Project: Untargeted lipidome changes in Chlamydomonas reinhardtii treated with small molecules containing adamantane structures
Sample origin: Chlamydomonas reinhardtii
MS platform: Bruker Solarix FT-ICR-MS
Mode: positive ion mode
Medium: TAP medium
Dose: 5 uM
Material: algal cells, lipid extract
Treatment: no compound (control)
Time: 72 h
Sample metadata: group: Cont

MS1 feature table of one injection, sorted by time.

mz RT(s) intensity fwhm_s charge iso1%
848.592 1238 3.1e6 23 1 53
1504.472 1238 2.4e6 11 3 180
804.534 1238 2.1e6 17 1 61
796.536 1239 3.4e6 11 - -
1504.899 1239 5.1e6 12 - -
647.264 1239 2.6e6 4 - -
1510.859 1239 1.8e6 7 - -
761.561 1239 1.8e6 21 - -
804.564 1241 3.8e6 15 - -
1668.837 1241 2.4e6 5 1 76
1668.720 1241 1.7e6 13 - -
1668.946 1241 2.7e6 15 1 99
768.437 1242 2.9e6 10 - -
1924.201 1243 3.0e6 4 - -
805.568 1243 2.4e6 10 - -
1669.723 1243 1.8e6 11 - -
760.556 1243 3.4e6 16 - -
761.534 1243 1.8e6 7 - -
672.499 1244 3.1e6 9 - -
1509.847 1244 2.6e6 11 - -
672.518 1244 2.4e6 4 - -
1940.868 1245 4.8e6 4 - -
766.398 1245 1.8e6 11 - -
716.452 1245 2.3e6 21 1 51
767.409 1247 7.7e6 13 - -
716.506 1247 4.0e6 21 1 49
716.528 1247 4.3e6 17 1 43
647.646 1247 2.1e6 9 - -
646.710 1247 2.0e6 7 - -
767.339 1248 4.8e6 20 1 49
804.482 1248 3.4e6 21 - -
381.219 1248 1.8e6 13 - -
767.450 1249 6.3e6 5 - -
762.328 1249 6.3e6 5 1 52
768.412 1249 3.6e6 17 - -
672.482 1249 3.3e6 16 - -
628.484 1249 2.3e6 16 - -
804.541 1250 2.7e6 3 - -
672.440 1250 1.9e6 19 1 53
1940.910 1251 4.7e6 11 - -
803.488 1251 4.7e6 7 - -
383.704 1251 2.1e6 23 2 54
830.527 1251 1.9e6 9 - -
696.465 1251 1.7e6 9 1 44
716.551 1252 4.8e6 8 1 53
768.388 1252 2.5e6 26 - -
1511.437 1253 3.3e6 19 - -
673.523 1253 2.3e6 14 1 31
754.073 1253 2.0e6 4 - -
583.398 1253 7.5e6 8 1 43
254.185 1253 3.0e6 5 - -
927.498 1253 2.0e6 3 - -
1962.155 1253 1.7e6 12 - -
190.622 1254 4.2e6 7 - -
736.485 1254 2.1e6 9 1 54
767.385 1255 5.0e6 19 - -
1928.383 1255 4.4e6 15 - -
583.387 1255 3.8e6 17 1 38
1512.443 1255 3.3e6 18 1 52
760.509 1255 1.8e6 13 - -
502.389 1255 1.6e6 6 3 50
1482.834 1255 1.9e6 6 - -
736.423 1255 1.7e6 7 - -
381.722 1255 1.7e6 9 - -
1480.923 1256 4.6e6 9 1 91
381.774 1256 3.1e6 5 - -
190.636 1256 2.8e6 3 - -
755.423 1256 2.0e6 13 1 45
768.460 1256 1.9e6 7 - -
754.494 1257 7.1e6 26 - -
754.510 1257 6.5e6 15 1 66
926.392 1257 5.2e6 9 1 56
803.398 1257 4.8e6 34 - -
381.772 1257 4.1e6 5 - -
152.503 1257 2.6e6 4 - -
1670.439 1257 2.4e6 9 1 109
628.503 1257 2.1e6 18 1 54
647.759 1257 1.9e6 5 - -
830.424 1257 1.8e6 33 - -
753.600 1257 6.4e6 17 2 106
1671.890 1257 6.2e6 7 1 55
583.360 1257 3.6e6 33 1 42
502.430 1257 2.9e6 13 - -
1945.141 1257 2.8e6 13 - -
830.511 1257 2.2e6 9 - -
1671.995 1258 6.7e6 6 1 62
377.242 1258 3.2e6 12 2 49
463.246 1258 2.8e6 8 2 53
381.221 1259 7.9e6 6 - -
762.658 1259 5.3e6 6 - -
1670.672 1259 4.1e6 8 3 173
377.256 1259 2.3e6 12 2 48
463.265 1259 1.9e6 7 2 48
926.313 1259 1.7e6 5 1 54
190.632 1259 7.6e6 6 - -
1670.881 1259 6.1e6 9 - -
1932.556 1259 5.0e6 17 - -
830.482 1259 4.8e6 27 1 57
1506.098 1259 3.4e6 3 - -
831.566 1259 1.9e6 28 - -
762.130 1259 1.8e6 8 - -
1671.678 1260 4.5e6 7 1 53
190.882 1260 2.8e6 23 - -
1511.613 1261 2.7e6 19 - -
401.751 1261 2.4e6 25 - -
803.339 1261 2.2e6 19 1 51
764.575 1261 1.9e6 15 1 28
190.876 1261 6.2e6 21 - -
152.504 1261 4.7e6 13 - -
254.195 1261 4.6e6 7 - -
1928.405 1261 4.3e6 9 - -
152.505 1261 3.8e6 21 - -
830.536 1261 3.8e6 26 - -
1126.191 1261 2.9e6 7 - -
152.500 1261 2.7e6 14 - -
763.212 1261 2.1e6 7 1 35
763.690 1261 2.1e6 17 - -
254.505 1263 7.2e6 24 - -
381.757 1263 6.9e6 20 - -
1936.733 1263 5.8e6 14 - -
766.514 1263 2.2e6 17 - -
939.463 1263 1.7e6 16 - -
152.703 1263 1.6e6 7 - -
762.223 1263 7.5e6 11 - -
190.629 1263 6.8e6 25 - -
190.873 1263 4.8e6 21 - -
762.162 1263 4.6e6 5 - -
763.189 1263 1.9e6 16 - -
502.592 1264 3.8e6 18 - -
831.538 1264 2.4e6 25 1 36
647.275 1264 2.1e6 8 - -
254.493 1265 6.5e6 26 - -
754.996 1265 1.8e6 25 - -
254.198 1265 1.7e6 9 - -
762.788 1265 1.9e6 6 1 50
2255.257 1266 5.3e6 6 - -
502.729 1267 2.4e6 16 - -
1125.682 1267 2.3e6 9 2 163
502.357 1267 4.3e6 17 3 82
1505.814 1267 2.8e6 15 - -
301.399 1267 1.8e6 17 - -
376.756 1267 1.8e6 19 - -
377.007 1267 1.7e6 17 - -
1125.476 1267 1.7e6 19 2 164
381.208 1268 6.9e6 15 - -
502.324 1268 6.2e6 19 3 76
190.638 1268 5.3e6 24 - -
1932.535 1268 5.1e6 15 - -
763.574 1269 5.5e6 17 - -
1510.774 1269 3.9e6 7 - -
502.285 1269 6.4e6 22 3 79
2250.364 1269 4.7e6 21 - -
763.631 1269 3.2e6 17 - -
1509.176 1270 5.4e6 15 - -
2255.148 1270 5.1e6 10 - -
1508.415 1270 4.2e6 8 - -
762.172 1271 5.0e6 11 2 128
762.717 1271 4.4e6 12 - -
1506.014 1271 3.5e6 16 - -
762.121 1271 2.9e6 13 - -
753.328 1271 7.8e6 17 2 68
502.304 1271 6.8e6 17 3 74
502.260 1271 5.6e6 17 - -
376.736 1271 4.1e6 16 2 27
376.723 1271 3.7e6 19 - -
754.928 1271 3.3e6 18 - -
762.764 1271 3.1e6 8 - -
376.986 1271 2.7e6 17 - -
376.974 1271 2.5e6 22 - -
754.953 1271 1.9e6 13 - -
502.992 1271 1.8e6 21 - -
762.867 1271 1.7e6 19 - -
502.399 1272 2.6e6 19 - -
502.713 1272 2.3e6 17 - -
1125.691 1272 2.2e6 11 - -
1510.182 1273 2.1e6 11 - -
1509.338 1273 2.6e6 3 - -
382.731 1273 2.1e6 26 - -
830.564 1274 3.4e6 22 - -
254.513 1274 3.1e6 23 - -
762.789 1274 2.5e6 5 - -
765.341 1274 1.9e6 19 - -
754.053 1275 5.4e6 25 - -
401.736 1275 3.4e6 29 2 50
1945.116 1275 3.0e6 15 - -
1512.619 1275 2.6e6 20 - -
152.500 1275 2.0e6 6 - -
254.839 1275 1.7e6 25 - -
152.510 1275 2.2e6 23 - -
754.451 1276 5.0e6 17 - -
152.506 1276 3.1e6 11 - -
804.400 1276 2.5e6 33 1 32
796.534 1277 5.1e6 5 1 41
798.548 1277 4.3e6 5 - -
502.764 1277 3.2e6 24 3 50
763.219 1277 1.7e6 3 - -
753.599 1277 7.2e6 6 1 50
1936.711 1277 5.7e6 15 - -
1940.905 1277 4.7e6 15 - -
381.294 1277 3.8e6 4 - -
